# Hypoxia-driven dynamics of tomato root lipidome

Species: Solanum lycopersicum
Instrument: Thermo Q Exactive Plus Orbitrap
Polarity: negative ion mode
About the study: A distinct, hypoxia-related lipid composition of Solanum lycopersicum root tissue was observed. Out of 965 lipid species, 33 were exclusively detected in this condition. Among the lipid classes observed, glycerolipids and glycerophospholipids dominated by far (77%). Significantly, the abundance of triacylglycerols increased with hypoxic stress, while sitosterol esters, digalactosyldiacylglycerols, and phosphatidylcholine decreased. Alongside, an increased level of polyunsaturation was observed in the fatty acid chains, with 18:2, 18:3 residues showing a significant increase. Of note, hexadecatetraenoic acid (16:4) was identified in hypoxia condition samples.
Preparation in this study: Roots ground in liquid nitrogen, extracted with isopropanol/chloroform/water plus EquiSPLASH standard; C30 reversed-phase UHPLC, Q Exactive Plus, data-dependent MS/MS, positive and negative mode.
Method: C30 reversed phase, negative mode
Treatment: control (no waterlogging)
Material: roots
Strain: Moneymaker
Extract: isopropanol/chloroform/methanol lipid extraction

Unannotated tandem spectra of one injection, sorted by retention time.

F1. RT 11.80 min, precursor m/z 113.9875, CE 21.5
113.9878	20
97.9299	19
69.9976	75
68.9943	100

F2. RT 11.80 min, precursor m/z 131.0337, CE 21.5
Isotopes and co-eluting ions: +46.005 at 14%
131.0338	36
128.0345	9
120.8946	9
113.9249	100
113.0225	10
99.9244	32
87.0437	78
85.0643	34
70.9086	37
70.9022	9

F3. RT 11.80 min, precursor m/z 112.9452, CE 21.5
68.9942	100

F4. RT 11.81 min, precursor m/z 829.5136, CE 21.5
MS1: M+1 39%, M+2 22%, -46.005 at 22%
829.5148	100
185.7004	2
138.8053	2
112.9841	13
101.2365	2
92.8302	2
92.1711	6
92.1658	4
91.4280	2
72.8264	2
71.1772	5
71.1737	6
71.1679	3

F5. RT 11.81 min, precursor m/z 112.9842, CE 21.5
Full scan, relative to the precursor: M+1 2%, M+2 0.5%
112.9842	10
68.9942	100

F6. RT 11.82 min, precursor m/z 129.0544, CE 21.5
129.0544	92
125.8481	30
101.0229	54
99.9242	77
85.0281	100

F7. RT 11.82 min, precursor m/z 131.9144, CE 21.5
115.9193	100
100.9321	4
99.9244	5
97.2678	3

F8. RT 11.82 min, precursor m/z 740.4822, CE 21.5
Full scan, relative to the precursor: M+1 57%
740.4913	100
480.2747	3
391.2241	4
282.2414	6
281.2390	12
280.2363	21
279.2278	16
278.2207	13
277.2173	99
255.2332	26

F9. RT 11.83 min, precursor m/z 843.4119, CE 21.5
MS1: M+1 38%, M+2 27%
843.4143	100
825.4008	18
752.3737	7
518.8373	5
458.8385	4
442.3332	5
437.2596	5
302.6851	6
131.1040	4
128.9292	4
80.8983	4
70.0680	4

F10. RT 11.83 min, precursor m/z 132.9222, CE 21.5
132.9221	18
116.9194	4
115.9193	100
100.9322	7

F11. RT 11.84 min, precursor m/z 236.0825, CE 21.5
236.0834	21
219.1467	43
178.0397	100
176.0241	98
174.0082	35
145.9298	28
123.9459	19
103.9186	28
91.9297	38
89.0783	18
62.0748	15

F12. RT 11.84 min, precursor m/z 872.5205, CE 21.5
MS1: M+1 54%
219.1080	4
158.9744	100
115.9193	36
100.9322	16

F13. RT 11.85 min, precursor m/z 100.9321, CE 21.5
100.9322	100
75.0880	1

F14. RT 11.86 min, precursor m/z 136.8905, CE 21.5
136.8906	100
93.0331	29
68.0907	3

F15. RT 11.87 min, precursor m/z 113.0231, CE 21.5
68.9942	100

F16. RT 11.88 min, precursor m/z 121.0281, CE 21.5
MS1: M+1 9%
121.0282	100
110.1470	2
94.0284	7
70.0420	20
57.9299	2

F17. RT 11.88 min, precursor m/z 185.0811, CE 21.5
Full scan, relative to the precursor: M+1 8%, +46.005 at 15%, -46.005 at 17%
185.0813	69
156.8937	77
141.0910	100
140.8988	59
125.0960	26
123.0801	7
81.0418	7
55.0632	7

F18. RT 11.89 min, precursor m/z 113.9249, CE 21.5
113.9249	100
97.9299	10
89.0338	2
69.9976	50
68.9942	54

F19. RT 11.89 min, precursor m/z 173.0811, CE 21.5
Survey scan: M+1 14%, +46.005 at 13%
173.0810	100
144.0820	2
129.9350	4
129.0905	6
118.1603	2
116.9272	15
115.9193	11
111.0802	57
100.9322	5
99.9244	16
66.9960	3
59.0123	9

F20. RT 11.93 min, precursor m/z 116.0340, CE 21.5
99.9243	100
97.9296	4
70.9956	6

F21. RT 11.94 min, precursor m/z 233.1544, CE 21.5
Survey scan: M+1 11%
233.1540	100
200.9395	1
188.9416	2
188.0310	1
159.0647	3

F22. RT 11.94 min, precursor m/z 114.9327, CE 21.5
114.9327	100
99.9244	82
97.9300	10
68.9941	18

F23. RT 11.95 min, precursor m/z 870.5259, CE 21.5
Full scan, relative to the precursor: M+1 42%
156.9799	100
113.9249	40
98.9377	14

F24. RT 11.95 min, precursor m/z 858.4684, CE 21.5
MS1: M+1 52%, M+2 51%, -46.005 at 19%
219.2480	3
144.9589	14
144.9223	100
115.9194	79
100.9322	33

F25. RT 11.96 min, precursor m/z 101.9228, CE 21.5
101.9227	56
99.9243	100

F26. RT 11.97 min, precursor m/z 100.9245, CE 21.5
100.9246	100
83.9294	2
57.0332	2

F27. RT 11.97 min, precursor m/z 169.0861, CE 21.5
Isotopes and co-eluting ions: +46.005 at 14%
169.0859	41
125.0959	100
125.0595	7
97.0645	10
71.0706	4
71.0487	7
65.9769	4
57.0184	3

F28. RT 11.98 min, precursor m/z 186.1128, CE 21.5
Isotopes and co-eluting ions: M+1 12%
186.1127	100
158.8922	7
142.8970	8
125.0959	62

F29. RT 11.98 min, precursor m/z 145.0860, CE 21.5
145.0858	5
116.9272	6
116.9193	11
115.9194	100
101.9327	5
101.0592	5
100.9322	59
99.9243	6
83.0488	6

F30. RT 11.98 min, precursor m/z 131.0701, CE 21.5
131.0699	35
113.9248	100
99.9244	33
87.0437	46
85.0645	18

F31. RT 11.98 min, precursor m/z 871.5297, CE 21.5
871.5347	33
159.8930	6
158.9744	96
157.9834	9
156.9800	100
115.9194	35
113.9249	43
100.9323	15
98.9377	15
71.0296	8

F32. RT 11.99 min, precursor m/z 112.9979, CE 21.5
68.9943	100

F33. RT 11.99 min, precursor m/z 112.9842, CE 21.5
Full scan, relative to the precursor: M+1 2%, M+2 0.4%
112.9842	10
68.9943	100

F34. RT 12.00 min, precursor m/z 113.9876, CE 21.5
113.9876	19
97.9299	31
85.0933	4
69.9976	86
68.9942	100

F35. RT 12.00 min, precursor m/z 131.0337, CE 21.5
131.0342	24
113.9248	100
113.0225	5
99.9242	20
98.9370	5
87.0436	35
85.0645	16
57.0187	4
55.0117	4

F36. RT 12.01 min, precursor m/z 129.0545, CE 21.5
129.0547	41
101.0228	42
99.9242	87
85.0280	100
59.9584	20

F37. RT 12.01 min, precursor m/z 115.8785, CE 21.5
99.9243	100
70.9063	12

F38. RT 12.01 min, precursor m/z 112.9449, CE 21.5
68.9943	100

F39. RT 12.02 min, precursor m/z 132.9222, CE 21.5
132.9222	20
116.9197	4
115.9194	100
100.9322	8

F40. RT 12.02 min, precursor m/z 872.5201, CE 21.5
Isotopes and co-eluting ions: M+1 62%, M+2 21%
158.9745	100
115.9194	41
100.9322	19

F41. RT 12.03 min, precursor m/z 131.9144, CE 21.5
115.9194	100
100.9321	7
99.9242	7

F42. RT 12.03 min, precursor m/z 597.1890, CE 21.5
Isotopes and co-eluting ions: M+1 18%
558.7512	5
550.4827	6
317.8663	5
170.9487	5
158.9745	100
115.9192	51
112.9843	17
100.9321	19
60.9127	4

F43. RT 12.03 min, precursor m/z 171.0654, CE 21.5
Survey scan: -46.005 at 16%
171.0656	39
127.1114	17
127.0752	100
117.1263	7
111.0800	15
109.0643	15
99.0799	7
94.0308	7

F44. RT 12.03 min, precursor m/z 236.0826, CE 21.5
236.0831	44
204.9387	15
203.9401	18
190.9285	15
190.8909	15
178.0399	100
176.0241	88
174.0086	32
145.9303	18
134.9322	14
103.9186	44
91.9300	28
87.9238	15
71.0624	49

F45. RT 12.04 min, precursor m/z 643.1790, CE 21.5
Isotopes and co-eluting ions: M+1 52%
584.9937	6
363.1932	18
242.1913	5
227.2017	10
227.0026	6
158.9743	100
115.9194	42
100.9321	26

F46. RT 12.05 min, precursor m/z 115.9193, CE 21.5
115.9194	100
100.9244	1
99.9244	11

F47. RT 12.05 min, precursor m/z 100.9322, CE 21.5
100.9633	1
100.9322	100
100.9246	27
99.9243	30

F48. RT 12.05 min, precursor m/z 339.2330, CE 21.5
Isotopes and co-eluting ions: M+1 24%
339.2329	100
163.1116	3

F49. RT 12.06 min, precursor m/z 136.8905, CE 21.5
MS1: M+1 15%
136.8906	100
130.0632	4
93.0438	4
93.0331	33
80.1126	3

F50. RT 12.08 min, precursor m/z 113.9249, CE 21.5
113.9249	100
97.9299	12
69.9976	37
68.9942	42
59.0487	2

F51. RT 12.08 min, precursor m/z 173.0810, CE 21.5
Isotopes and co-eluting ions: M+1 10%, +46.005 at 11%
173.0810	100
129.0911	4
127.1115	2
116.9271	12
115.9194	11
111.0802	58
111.0447	2
101.0596	2
99.9244	8
87.1239	2
59.0122	6
54.9375	2

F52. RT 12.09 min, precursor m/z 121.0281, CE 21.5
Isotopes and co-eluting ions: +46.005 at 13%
121.0282	100
94.0283	9
75.0863	3
71.0295	2
71.0258	13
60.9083	2

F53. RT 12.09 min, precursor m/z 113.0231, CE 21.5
68.9942	100

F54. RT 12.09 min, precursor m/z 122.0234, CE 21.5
122.0234	100
99.0897	4
94.0284	31
70.0441	34
70.0399	11
56.9952	5
53.0164	4

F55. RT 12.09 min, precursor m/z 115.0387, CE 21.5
99.9243	100
97.9300	12
68.9943	15

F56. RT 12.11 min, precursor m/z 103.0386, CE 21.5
103.0386	44
100.9246	29
99.9242	10
59.0485	21
57.0331	100

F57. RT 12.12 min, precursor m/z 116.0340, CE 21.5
99.9244	100
70.5399	11

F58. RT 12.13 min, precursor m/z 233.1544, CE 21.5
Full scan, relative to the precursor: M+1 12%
233.1541	100
208.9679	1
200.9396	1
188.9413	2
169.1398	1
164.1427	1
159.0654	1
58.9563	1

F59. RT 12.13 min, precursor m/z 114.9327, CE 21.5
114.9327	100
99.9243	69
97.9301	10
71.0487	3
68.9943	15

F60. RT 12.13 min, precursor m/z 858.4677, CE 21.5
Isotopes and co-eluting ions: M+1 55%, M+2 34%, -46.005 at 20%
144.9587	15
144.9223	100
115.9194	81
100.9321	33
